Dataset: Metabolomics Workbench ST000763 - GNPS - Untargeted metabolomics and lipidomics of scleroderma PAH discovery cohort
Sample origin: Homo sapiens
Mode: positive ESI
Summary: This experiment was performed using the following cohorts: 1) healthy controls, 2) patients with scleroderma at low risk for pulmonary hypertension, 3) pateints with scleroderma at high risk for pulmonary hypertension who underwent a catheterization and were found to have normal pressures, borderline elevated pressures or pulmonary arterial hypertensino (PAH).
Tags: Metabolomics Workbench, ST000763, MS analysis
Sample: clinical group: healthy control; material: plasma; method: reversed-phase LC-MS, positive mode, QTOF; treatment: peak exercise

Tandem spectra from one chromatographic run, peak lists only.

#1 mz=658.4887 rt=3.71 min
Peak	Product m/z	Intensity
1	83.089	11
2	100.116	34
3	133.068	30
4	147.115	12
5	177.091	274
6	318.181	18
7	459.257	86
8	473.262	31
9	559.298	24
10	559.327	19
11	597.422	15
12	598.385	15
13	598.414	104
14	658.485	1000

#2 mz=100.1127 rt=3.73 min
Peak	Product m/z	Intensity
1	53.041	47
2	55.058	1000
3	83.088	742
4	100.114	626

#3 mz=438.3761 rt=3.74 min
Peak	Product m/z	Intensity
1	88.113	83
2	89.062	92
3	100.114	159
4	127.087	60
5	133.088	190
6	149.026	22
7	150.026	184
8	173.044	93
9	195.116	148
10	239.140	133
11	239.152	273
12	339.263	97
13	355.180	199
14	393.295	210
15	397.289	35
16	403.361	35
17	420.387	72
18	421.346	598
19	421.359	308
20	438.370	1000

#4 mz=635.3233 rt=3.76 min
Peak	Product m/z	Intensity
1	59.064	255
2	163.115	72
3	215.147	41
4	219.172	92
5	271.203	61
6	295.188	16
7	295.217	48
8	355.207	70
9	361.090	53
10	467.133	40
11	523.194	313
12	523.222	43
13	573.377	22
14	575.317	45
15	575.373	299
16	579.247	412
17	635.327	1000

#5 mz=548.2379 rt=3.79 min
Peak	Product m/z	Intensity
1	117.038	49
2	119.087	32
3	133.014	33
4	159.081	107
5	175.062	122
6	191.053	44
7	207.037	23
8	217.125	1000
9	266.994	57
10	291.145	317
11	355.072	137
12	531.211	241
13	531.265	50
14	531.430	62
15	548.238	587

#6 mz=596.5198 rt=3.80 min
Peak	Product m/z	Intensity
1	100.113	23
2	279.234	48
3	280.231	34
4	281.242	41
5	293.244	25
6	401.347	24
7	405.383	26
8	419.361	24
9	437.359	21
10	445.395	27
11	467.128	21
12	515.478	64
13	523.205	62
14	525.465	92
15	533.496	52
16	543.479	207
17	561.486	1000
18	578.482	45
19	579.266	217
20	579.498	551

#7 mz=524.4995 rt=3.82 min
Peak	Product m/z	Intensity
1	59.063	82
2	100.111	337
3	104.106	86
4	104.118	131
5	116.106	173
6	127.081	97
7	184.072	1000
8	189.167	29
9	357.261	162
10	375.335	124
11	405.371	215
12	425.358	44
13	464.353	231
14	466.403	139
15	471.405	279
16	471.428	70
17	471.447	70
18	489.366	142
19	489.420	189
20	489.439	467
21	506.356	313
22	507.445	289

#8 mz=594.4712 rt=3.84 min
Peak	Product m/z	Intensity
1	100.114	122
2	119.089	28
3	123.119	41
4	165.177	25
5	263.233	39
6	265.214	23
7	279.231	609
8	296.258	32
9	405.376	47
10	477.402	40
11	487.063	25
12	523.452	81
13	534.343	37
14	534.366	44
15	541.458	150
16	559.470	668
17	559.510	33
18	577.273	53
19	577.346	41
20	577.392	33
21	577.480	282
22	594.473	1000

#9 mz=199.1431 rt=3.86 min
Peak	Product m/z	Intensity
1	54.986	58
2	57.937	110
3	74.100	90
4	97.996	78
5	98.961	130
6	98.975	606
7	115.045	140
8	138.968	185
9	140.001	155
10	157.095	230
11	157.132	66
12	157.953	99
13	157.974	371
14	158.011	362
15	181.018	106
16	199.146	1000

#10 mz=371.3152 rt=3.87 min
Peak	Product m/z	Intensity
1	59.062	1000
2	83.048	118
3	88.114	138
4	100.113	371
5	101.060	312
6	111.044	173
7	129.053	832
8	147.065	335
9	241.183	281
10	259.171	208
11	259.197	125
12	266.992	127
13	270.141	170
14	272.146	128
15	272.162	128
16	281.050	173
17	284.219	145
18	311.011	137
19	354.120	195
20	354.167	389
21	354.353	97
22	355.070	162

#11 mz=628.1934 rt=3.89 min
Peak	Product m/z	Intensity
1	73.048	26
2	207.032	85
3	223.062	243
4	241.077	43
5	266.998	201
6	281.051	189
7	297.084	106
8	341.013	206
9	355.070	956
10	371.102	1000
11	429.084	142
12	429.103	25
13	445.121	294
14	519.152	30
15	593.142	67
16	593.176	27
17	611.172	75
18	628.194	771

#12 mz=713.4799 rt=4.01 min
Peak	Product m/z	Intensity
1	100.115	74
2	163.112	269
3	219.172	669
4	413.247	101
5	416.128	76
6	472.206	296
7	528.268	1000
8	530.448	200
9	584.338	30
10	617.427	92
11	653.310	95
12	653.384	221
13	653.447	95
14	654.434	63
15	654.465	53
16	655.407	32
17	669.349	96
18	669.460	128
19	695.401	163

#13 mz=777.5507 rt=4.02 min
Peak	Product m/z	Intensity
1	100.111	27
2	219.172	44
3	386.337	15
4	536.198	10
5	592.357	28
6	616.172	15
7	617.449	18
8	618.187	35
9	653.710	11
10	655.387	23
11	656.305	38
12	673.382	19
13	673.413	41
14	673.437	12
15	717.388	69
16	717.445	28
17	724.573	12
18	735.380	12
19	760.338	16
20	760.444	41
21	760.546	12
22	777.555	1000

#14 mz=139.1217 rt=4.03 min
Peak	Product m/z	Intensity
1	56.055	26
2	56.078	23
3	93.050	15
4	96.077	60
5	97.077	421
6	123.094	125
7	139.125	1000

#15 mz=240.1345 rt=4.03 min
Peak	Product m/z	Intensity
1	84.083	61
2	85.042	252
3	105.034	19
4	114.044	30
5	127.087	724
6	138.969	34
7	139.127	34
8	149.024	98
9	155.083	18
10	164.073	24
11	177.055	25
12	180.986	111
13	198.090	133
14	198.125	107
15	223.115	85
16	223.159	42
17	240.134	1000

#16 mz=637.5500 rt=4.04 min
Peak	Product m/z	Intensity
1	59.063	165
2	184.077	9
3	219.171	31
4	337.030	25
5	393.069	27
6	577.378	22
7	581.231	11
8	581.251	55
9	620.306	86
10	637.552	1000

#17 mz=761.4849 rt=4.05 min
Peak	Product m/z	Intensity
1	179.107	38
2	219.174	838
3	688.393	37
4	744.455	114
5	761.482	1000

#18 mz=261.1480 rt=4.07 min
Peak	Product m/z	Intensity
1	98.976	1000
2	99.980	237
3	140.002	360
4	141.004	368
5	141.038	94
6	159.000	433
7	159.031	225
8	159.996	100
9	160.040	163
10	201.063	224
11	219.123	88
12	220.074	59
13	220.094	29
14	244.116	62
15	244.131	62
16	261.148	192

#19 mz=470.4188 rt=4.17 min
Peak	Product m/z	Intensity
1	55.063	19
2	83.088	17
3	100.114	798
4	351.269	76
5	410.295	18
6	417.371	24
7	470.421	1000

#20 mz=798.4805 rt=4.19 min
Peak	Product m/z	Intensity
1	100.117	11
2	113.132	14
3	149.024	104
4	167.032	17
5	184.076	56
6	279.161	67
7	285.168	9
8	391.283	451
9	431.231	32
10	563.282	48
11	694.399	14
12	699.377	49
13	780.544	102
14	780.584	22
15	798.474	1000

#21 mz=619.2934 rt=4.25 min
Peak	Product m/z	Intensity
1	117.011	26
2	361.156	18
3	417.216	12
4	463.174	9
5	533.221	14
6	559.223	6
7	563.236	47
8	589.283	154
9	617.306	9
10	619.294	1000

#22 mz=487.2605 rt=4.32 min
Peak	Product m/z	Intensity
1	83.053	74
2	88.112	48
3	97.079	40
4	147.082	25
5	159.020	26
6	211.044	54
7	306.946	59
8	320.913	30
9	322.874	24
10	322.965	24
11	323.177	36
12	338.984	25
13	339.036	37
14	339.072	25
15	353.186	330
16	367.167	26
17	426.933	56
18	427.040	28
19	427.202	42
20	445.228	29
21	457.011	29
22	487.263	1000

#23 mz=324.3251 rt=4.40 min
Peak	Product m/z	Intensity
1	84.082	15
2	86.097	22
3	88.114	14
4	100.114	20
5	113.060	11
6	139.012	28
7	181.060	27
8	201.046	25
9	223.108	73
10	238.161	12
11	240.134	14
12	241.116	12
13	241.143	11
14	264.131	10
15	264.182	10
16	265.162	12
17	279.092	105
18	282.141	13
19	282.180	52
20	306.170	10
21	307.185	10
22	324.326	1000

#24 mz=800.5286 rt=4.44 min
Peak	Product m/z	Intensity
1	59.062	23
2	184.072	231
3	391.278	37
4	782.568	1000

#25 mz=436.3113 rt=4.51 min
Peak	Product m/z	Intensity
1	57.074	23
2	113.133	38
3	148.119	30
4	149.023	400
5	167.032	69
6	228.997	37
7	231.004	31
8	261.157	23
9	279.160	75
10	376.287	114
11	391.284	408
12	417.846	29
13	419.162	1000
14	419.319	127

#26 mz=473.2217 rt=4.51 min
Peak	Product m/z	Intensity
1	147.020	129
2	147.116	43
3	165.031	50
4	210.991	39
5	229.002	50
6	305.033	61
7	361.097	133
8	417.158	1000
9	473.221	474

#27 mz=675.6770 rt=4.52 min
Peak	Product m/z	Intensity
1	100.112	21
2	184.072	1000
3	185.074	364
4	186.078	128
5	321.318	74
6	338.340	465
7	546.329	24
8	615.407	32
9	615.436	80
10	616.173	53
11	657.498	33
12	675.673	116

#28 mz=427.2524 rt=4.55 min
Peak	Product m/z	Intensity
1	88.112	11
2	100.116	59
3	164.986	131
4	179.002	238
5	219.030	11
6	247.062	114
7	261.082	75
8	329.136	42
9	367.200	22
10	427.251	1000

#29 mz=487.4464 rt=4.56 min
Peak	Product m/z	Intensity
1	59.063	583
2	88.111	42
3	88.114	84
4	97.073	188
5	97.095	67
6	119.086	98
7	155.083	56
8	179.002	60
9	217.963	33
10	363.267	43
11	469.341	73
12	487.448	1000

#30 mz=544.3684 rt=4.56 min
Peak	Product m/z	Intensity
1	100.111	238
2	279.109	67
3	509.344	45
4	544.364	1000
